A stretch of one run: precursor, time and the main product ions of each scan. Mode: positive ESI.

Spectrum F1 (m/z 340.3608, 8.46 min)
peak_mz	83.087	93.059	111.085	116.106	119.084	135.120	145.102	173.135	184.166	212.202	237.245	241.238	252.240	255.279	284.291	296.329	306.378	309.258	322.310	324.332	338.344	340.361
height	82	79	117	65	65	63	63	60	71	79	87	63	65	65	101	60	60	68	63	82	833	999

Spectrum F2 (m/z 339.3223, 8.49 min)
peak_mz	86.105	95.048	95.083	97.066	100.077	107.087	109.100	111.081	111.116	121.103	170.150	184.142	195.150	197.102	220.209	240.231	282.272	303.305	304.293	321.273	321.309	337.337
height	548	355	983	467	548	774	338	387	854	709	500	355	290	483	338	451	322	387	290	338	999	661

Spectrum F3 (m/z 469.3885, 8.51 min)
peak_mz	109.106	171.979	189.996	203.098	212.236	228.201	239.113	251.250	298.074	298.200	354.344	408.358	413.277	466.326	466.381	466.537	467.261	467.333	467.538	469.388
height	17	11	15	22	20	15	20	15	25	26	11	14	12	12	12	46	25	272	53	999

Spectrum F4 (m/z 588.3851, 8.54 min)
peak_mz	89.058	115.076	117.092	133.086	173.159	199.172	227.202	228.205	233.178	311.296	405.372	585.431	585.907	586.435	588.385
height	54	40	129	68	44	66	999	240	56	40	49	195	53	59	505

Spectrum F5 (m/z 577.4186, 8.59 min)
peak_mz	81.029	86.059	101.044	117.091	144.098	163.150	171.136	175.130	193.128	206.139	227.201	228.202	233.170	255.229	311.289	339.327	340.332	371.269	392.281	476.834	539.861	575.372
height	76	338	50	231	54	50	67	97	59	95	999	245	103	81	59	595	133	63	66	60	56	154

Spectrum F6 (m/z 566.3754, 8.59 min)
peak_mz	89.058	117.056	117.091	157.119	183.173	199.133	199.167	221.136	227.201	228.207	255.234	282.279	283.261	309.280	310.299	311.295	563.372	563.903	564.396	566.374
height	56	116	202	49	70	45	57	40	999	271	46	114	93	164	43	89	45	111	46	688

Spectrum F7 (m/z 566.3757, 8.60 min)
peak_mz	95.084	115.073	133.088	175.130	177.115	183.174	199.171	227.201	228.205	255.237	279.700	282.283	297.167	309.274	310.299	311.295	311.324	481.656	563.343	563.379	564.396	566.373
height	37	40	76	79	39	41	59	784	114	61	46	49	38	56	53	46	59	61	40	59	127	999

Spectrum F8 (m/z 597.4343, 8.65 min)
peak_mz	81.032	87.043	115.111	117.090	173.154	175.134	185.137	214.154	233.175	289.241	311.295	339.326	594.493	597.435
height	6	6	17	14	16	8	8	7	8	5	10	6	9	999

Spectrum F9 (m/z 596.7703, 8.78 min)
peak_mz	81.029	86.061	86.084	87.043	107.084	117.053	117.090	131.070	133.085	144.107	175.132	186.107	227.204	228.209	233.176	243.129	255.232	291.211	311.221	311.310	349.260	594.608
height	295	544	205	709	270	280	999	245	220	575	739	185	814	225	824	190	225	380	200	320	250	385

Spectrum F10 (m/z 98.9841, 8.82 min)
peak_mz	77.899	80.979	98.984
height	44	38	999

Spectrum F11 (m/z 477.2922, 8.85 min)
peak_mz	98.984	116.993	267.171	435.359	436.366
height	999	73	170	132	121

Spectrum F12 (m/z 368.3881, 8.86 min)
peak_mz	89.048	102.092	149.128	162.071	184.168	200.201	227.104	238.177	249.161	256.253	271.154	314.317	350.319	355.055	368.392
height	43	64	41	104	64	111	54	79	59	48	64	41	93	41	999

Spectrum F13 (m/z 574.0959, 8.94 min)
peak_mz	81.031	101.076	108.075	117.092	135.114	145.085	146.113	157.119	175.133	186.125	199.132	202.146	204.158	207.130	215.146	233.174	255.166	273.188	292.215	300.191	429.283	572.434
height	287	97	86	999	94	77	281	108	601	237	188	83	91	179	226	497	127	86	124	94	99	199

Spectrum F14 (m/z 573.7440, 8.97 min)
peak_mz	81.029	101.100	117.091	135.103	146.114	175.130	186.124	199.131	204.153	215.144	227.189	233.176	234.173	244.167	255.155	273.189	291.220	331.221	361.284	407.298	563.378	571.405
height	152	216	999	108	156	907	652	152	186	383	96	744	124	202	175	131	243	138	145	108	99	101

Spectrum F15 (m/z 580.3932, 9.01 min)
peak_mz	81.033	117.090	175.120	175.136	198.909	215.140	227.206	233.173	244.170	255.229	273.193	282.278	299.304	302.204	311.301	324.291	341.324	487.323	496.341	563.560	577.915	580.388
height	210	392	85	97	85	221	189	198	104	480	104	231	115	127	95	143	88	145	88	99	233	999

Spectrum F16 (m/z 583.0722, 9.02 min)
peak_mz	117.092	175.133	186.124	215.148	241.181	255.169	255.236	256.158	256.232	273.182	282.281	287.197	324.288	331.239	464.827	516.345	563.545	579.553	580.385	580.432	580.892	581.385
height	214	203	167	201	116	116	245	113	167	116	113	108	152	93	98	106	147	160	999	103	700	471

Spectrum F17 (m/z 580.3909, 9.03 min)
peak_mz	81.031	115.072	117.092	133.088	157.124	175.133	186.125	195.151	215.141	227.200	233.177	255.233	280.264	282.278	283.265	309.331	324.301	327.337	535.520	564.526	577.905	580.389
height	92	57	200	87	114	102	90	59	76	251	105	337	72	195	115	73	63	71	61	71	142	999

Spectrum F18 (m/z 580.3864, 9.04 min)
peak_mz	89.058	117.092	186.126	215.143	227.201	233.178	255.233	256.238	273.189	282.285	283.264	291.222	297.275	311.304	324.287	325.332	467.815	563.553	565.452	569.401	578.407	580.389
height	86	305	59	117	269	102	100	125	117	117	56	103	64	70	78	56	59	66	70	61	125	999

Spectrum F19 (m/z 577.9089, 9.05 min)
peak_mz	81.032	108.085	115.074	117.091	146.113	175.137	176.141	186.125	204.158	215.145	227.201	233.177	255.231	256.235	267.247	272.154	281.247	283.287	299.304	302.709	561.326	575.372
height	409	204	264	999	371	334	197	605	227	215	542	227	665	271	182	171	167	186	238	197	175	642

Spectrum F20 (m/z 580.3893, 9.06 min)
peak_mz	81.031	95.084	117.092	146.106	147.121	171.077	175.147	186.125	215.146	227.199	228.814	283.262	284.249	310.311	324.296	342.224	372.250	380.761	408.256	535.513	563.541	580.389
height	181	94	268	97	121	92	107	123	168	218	105	197	92	107	189	102	92	113	100	100	94	999

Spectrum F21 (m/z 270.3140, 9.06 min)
peak_mz	81.060	127.113	140.110
height	999	892	892

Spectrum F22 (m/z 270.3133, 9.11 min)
peak_mz	85.100	109.103	135.116	227.261	270.317
height	63	25	30	27	999

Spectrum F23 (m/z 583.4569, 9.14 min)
peak_mz	111.116	117.089	135.115	146.111	151.146	152.049	166.128	175.136	223.172	227.202	249.000	255.229	283.267	297.262	372.404	446.275	545.486	562.529	564.571	580.541	581.438	583.452
height	58	180	81	60	86	73	60	187	62	77	79	86	133	54	71	60	54	62	84	135	999	995

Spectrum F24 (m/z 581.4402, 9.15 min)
peak_mz	97.066	99.080	117.083	123.082	129.094	193.112	229.207	283.270	300.298	325.312	355.091	367.358	368.348	374.832	383.122	517.294	563.550	578.492	579.458	579.495	579.544	581.439
height	21	16	18	22	19	22	19	37	18	17	19	90	30	17	17	20	19	27	26	22	127	999

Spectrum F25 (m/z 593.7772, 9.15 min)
peak_mz	81.074	99.080	115.074	117.092	133.083	146.112	175.133	186.129	215.147	233.179	244.169	247.246	291.219	292.219	310.314	311.297	312.300	327.324	331.216	576.588	577.601	590.376
height	140	182	257	691	169	144	999	178	283	536	153	85	171	130	234	85	85	144	99	90	110	137

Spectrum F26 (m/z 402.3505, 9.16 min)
peak_mz	85.101	109.063	133.080	136.051	137.059	138.070	140.078	163.080	173.080	176.060	177.095	191.115	219.137	220.148	228.972	327.196	400.319	400.386	402.349
height	35	30	30	156	340	98	58	78	40	43	199	50	37	30	37	24	40	28	999

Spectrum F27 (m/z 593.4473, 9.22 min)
peak_mz	81.029	87.047	99.079	115.073	117.090	135.103	157.103	175.133	186.127	204.154	215.158	233.176	234.177	236.238	244.167	264.264	291.211	310.307	389.247	576.575	577.579	590.400
height	417	158	303	136	999	154	303	744	515	195	143	703	175	348	138	227	169	324	192	528	182	143

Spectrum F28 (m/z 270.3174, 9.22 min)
peak_mz	79.055	99.115	132.952	163.110	169.204	171.081	198.144	225.123	228.178	249.268	251.208	270.317
height	63	58	69	48	67	43	58	54	48	71	48	999

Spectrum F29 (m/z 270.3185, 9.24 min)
peak_mz	85.101	242.244	260.974	268.263	270.316
height	61	26	51	39	999

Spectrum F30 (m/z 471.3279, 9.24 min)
peak_mz	117.087	130.160	141.164	165.094	173.119	232.214	251.043	265.158	291.180	366.298	380.320	426.328	427.276	468.364	469.274	469.438	471.328
height	85	82	95	52	121	85	85	72	59	62	55	65	85	75	62	144	999

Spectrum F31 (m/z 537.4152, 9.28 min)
peak_mz	81.069	87.045	101.067	177.108	179.129	198.907	200.924	203.133	255.227	256.254	270.308	281.288	282.278	283.284	299.305	300.082	300.316	355.331	357.067	473.178	535.364	537.413
height	31	29	39	46	31	52	65	56	33	28	37	37	362	105	118	34	30	26	29	36	46	999

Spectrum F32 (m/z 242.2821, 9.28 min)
peak_mz	85.101	215.113	242.286
height	106	25	999

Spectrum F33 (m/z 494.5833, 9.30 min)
peak_mz	98.984	116.995	127.148	131.089	203.140	227.204	256.264	262.200	267.168	268.168	270.315	283.166	319.279	344.169	408.193	435.369	436.353	448.147	478.459	478.498	479.503	492.553
height	999	270	151	140	182	109	213	109	156	130	172	104	146	125	104	281	109	120	114	239	213	109

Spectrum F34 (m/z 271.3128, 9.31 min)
peak_mz	99.119	113.132	203.109
height	999	636	908

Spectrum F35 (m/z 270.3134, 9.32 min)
peak_mz	158.155	270.315
height	63	999

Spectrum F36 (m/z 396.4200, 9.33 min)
peak_mz	95.050	195.128	200.202	227.192	228.230	242.087	335.271	354.382	378.143	394.196	394.325	394.415	396.423
height	55	45	75	40	40	80	45	85	40	45	85	55	999

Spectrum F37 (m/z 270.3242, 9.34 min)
peak_mz	100.119	184.076	201.160	209.029	251.225
height	999	818	938	787	666

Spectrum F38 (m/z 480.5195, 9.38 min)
peak_mz	87.043	98.984	100.987	116.990	199.151	213.109	227.043	267.174	268.179	283.158	285.204	311.137	312.135	345.154	354.370	435.374	437.376	448.275	465.393	477.081	480.516
height	30	225	31	31	31	21	30	56	30	30	26	29	26	41	21	62	42	32	45	20	999

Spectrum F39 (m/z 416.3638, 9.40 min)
peak_mz	81.061	119.082	123.075	131.086	146.111	146.155	150.068	151.077	152.080	157.063	162.067	164.077	177.087	191.108	192.116	304.227	331.255	359.299	360.330	397.357	414.379	416.363
height	107	68	47	88	49	138	117	755	55	120	42	75	91	492	68	73	81	101	47	78	114	999

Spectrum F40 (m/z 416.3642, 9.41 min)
peak_mz	119.084	136.084	145.067	149.098	150.067	151.076	152.080	162.992	163.111	164.085	166.095	173.098	175.071	177.092	178.100	191.107	192.113	205.123	206.132	243.098	387.333	416.364
height	85	37	36	33	70	597	116	33	31	57	34	51	33	199	33	129	44	116	38	30	34	999

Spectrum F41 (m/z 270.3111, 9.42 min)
peak_mz	79.054	81.071	86.102	90.054	107.048	149.095	183.138	225.229	230.001
height	631	552	657	999	893	447	947	867	867

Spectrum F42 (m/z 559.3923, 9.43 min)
peak_mz	87.048	111.113	124.088	125.084	177.120	191.101	193.158	221.144	263.260	279.158	282.280	538.516	539.525	556.364	556.397	556.441	556.526	556.646	557.345	557.385	557.482	559.386
height	131	87	383	135	113	106	95	91	128	91	95	150	87	146	142	142	251	87	113	164	87	999

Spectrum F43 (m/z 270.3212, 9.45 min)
peak_mz	90.056	127.071	190.097	233.212	237.121	242.250	254.058	270.317
height	39	55	32	43	34	32	34	999

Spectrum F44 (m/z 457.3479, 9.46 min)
peak_mz	119.085	155.179	189.075	190.902	223.198	237.218	289.154	341.199	439.374	455.336	457.342
height	57	51	73	59	81	54	59	48	89	118	999

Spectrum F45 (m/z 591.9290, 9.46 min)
peak_mz	81.067	87.045	117.089	209.005	227.201	255.224	275.861	283.269	299.314	310.313	311.302	385.341	463.262	481.952	551.613	588.490	589.341	589.439	589.506	589.557	590.414	591.921
height	230	224	210	245	419	468	377	999	356	866	238	203	321	251	224	230	293	349	280	335	433	426

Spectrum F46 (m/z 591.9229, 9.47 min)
peak_mz	85.099	135.110	141.158	174.983	175.130	225.060	227.214	233.174	239.240	257.920	283.265	310.235	310.315	311.316	330.891	364.972	371.233	421.234	464.297	547.362	589.383	590.363
height	203	217	188	203	174	181	275	253	174	326	999	253	601	369	217	311	217	210	188	203	405	442

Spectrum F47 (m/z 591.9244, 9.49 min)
peak_mz	157.082	159.118	163.149	175.130	227.202	283.272	286.267	308.688	310.313	311.297	312.368	323.712	327.344	351.208	432.714	475.224	551.463	565.906	588.674	589.367	589.431	591.918
height	259	279	230	269	778	423	307	250	999	394	327	269	567	279	442	250	346	259	355	432	577	365

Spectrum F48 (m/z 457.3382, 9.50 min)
peak_mz	83.086	114.064	241.263	369.219	374.180	409.415	455.289	455.360	457.339
height	96	52	54	50	64	54	42	62	999

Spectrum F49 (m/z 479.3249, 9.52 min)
peak_mz	98.984	116.996	229.233	256.269	267.171	284.292	311.146	435.362	436.367	437.360	479.320
height	999	62	60	171	151	40	125	137	82	53	493

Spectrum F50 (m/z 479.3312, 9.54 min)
peak_mz	98.984	116.994	125.097	226.217	228.231	267.172	268.175	284.297	311.140	435.360	436.369
height	999	103	44	48	54	132	44	48	98	301	140

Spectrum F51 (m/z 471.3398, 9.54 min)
peak_mz	97.100	98.985	115.073	185.154	259.159	283.173	303.131	401.103	465.860	466.838	469.228	469.313	471.333
height	67	99	69	60	49	49	56	54	45	78	36	56	999

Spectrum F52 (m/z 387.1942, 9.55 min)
peak_mz	89.059	179.108	180.140	183.101	206.215	239.143	283.156	322.324	339.349	341.193	383.039	384.095	384.718	385.147	385.220	385.254	385.298	387.197
height	70	92	68	51	87	51	39	68	227	48	51	60	51	41	56	215	92	999

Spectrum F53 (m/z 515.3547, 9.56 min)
peak_mz	84.044	98.983	134.090	176.970	267.157	285.178	297.132	299.058	435.346	440.287	454.379	473.275	503.104	512.385	512.504	513.376	515.355
height	140	193	80	102	61	61	55	55	121	58	69	44	55	72	96	55	999

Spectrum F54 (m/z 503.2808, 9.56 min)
peak_mz	95.077	103.039	149.093	166.098	171.084	255.231	263.200	396.380	399.219	411.275	415.194	422.959	457.278	458.283	461.001	461.350	463.991	500.314	500.379	501.325	501.383	503.283
height	41	41	43	77	75	34	60	56	34	69	39	54	67	56	37	50	39	58	41	118	134	999

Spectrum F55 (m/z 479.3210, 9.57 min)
peak_mz	98.983	116.993	124.939	207.126	214.081	267.173	268.176	435.322	435.356	436.361	476.237	479.326
height	999	112	88	43	41	116	58	69	110	57	41	518

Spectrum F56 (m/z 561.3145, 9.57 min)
peak_mz	109.110	124.090	125.089	139.073	201.111	233.158	251.051	281.301	282.278	299.310	309.326	310.312	328.131	377.386	516.322	541.238	541.366	559.383	559.517
height	62	133	144	58	60	47	75	42	186	58	73	343	44	53	51	42	60	999	117

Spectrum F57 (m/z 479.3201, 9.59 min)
peak_mz	85.102	87.046	98.962	98.984	100.991	116.994	267.168	284.271	311.129	421.203	423.005	431.362	435.358	436.359	437.371	477.296	479.327
height	88	134	53	999	53	161	232	43	108	45	43	41	188	106	43	95	812

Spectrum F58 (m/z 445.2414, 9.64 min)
peak_mz	149.025	165.093	167.050	197.993	283.257	342.209	387.197	399.216	399.251	443.300	443.341	445.241
height	47	45	56	59	47	63	45	63	52	230	277	999

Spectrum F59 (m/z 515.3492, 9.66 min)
peak_mz	84.044	85.050	97.103	98.985	115.077	145.084	153.007	157.089	172.986	180.112	254.255	267.170	284.269	395.377	402.982	412.273	427.254	453.025	469.320	512.501	513.269	513.512
height	690	321	321	999	345	405	274	238	226	285	559	238	381	214	428	238	262	297	464	511	250	750

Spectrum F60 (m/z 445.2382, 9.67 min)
peak_mz	133.060	163.095	170.125	230.205	241.112	259.140	341.191	398.004	399.234	442.309	443.177	443.338	445.242
height	61	63	63	48	46	67	69	54	103	57	46	442	999

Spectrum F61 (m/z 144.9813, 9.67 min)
peak_mz	121.943	121.966	131.961	144.983
height	58	999	136	156

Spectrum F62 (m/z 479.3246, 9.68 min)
peak_mz	87.046	98.983	116.996	133.086	267.169	268.184	283.183	284.302	311.145	363.181	435.360	435.381	436.325	436.357	440.071	460.283	465.379	476.307	476.390	477.277	477.418	479.321
height	48	999	182	64	87	50	50	54	58	72	87	93	72	77	44	41	52	58	46	46	46	786

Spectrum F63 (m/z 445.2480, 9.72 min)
peak_mz	149.128	184.066	220.965	234.135	255.209	295.183	297.178	341.195	362.205	399.237	428.241	431.092	443.296	443.340	443.465	445.244
height	63	89	44	40	54	47	44	80	42	77	44	68	157	285	75	999

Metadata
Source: Homo sapiens
Instrument: maXis
Preparation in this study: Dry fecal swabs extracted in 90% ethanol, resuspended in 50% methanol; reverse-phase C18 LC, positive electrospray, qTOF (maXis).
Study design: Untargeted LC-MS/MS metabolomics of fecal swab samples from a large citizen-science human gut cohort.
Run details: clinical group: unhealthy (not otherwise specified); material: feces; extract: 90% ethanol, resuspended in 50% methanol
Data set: AmericanGut3K dataset
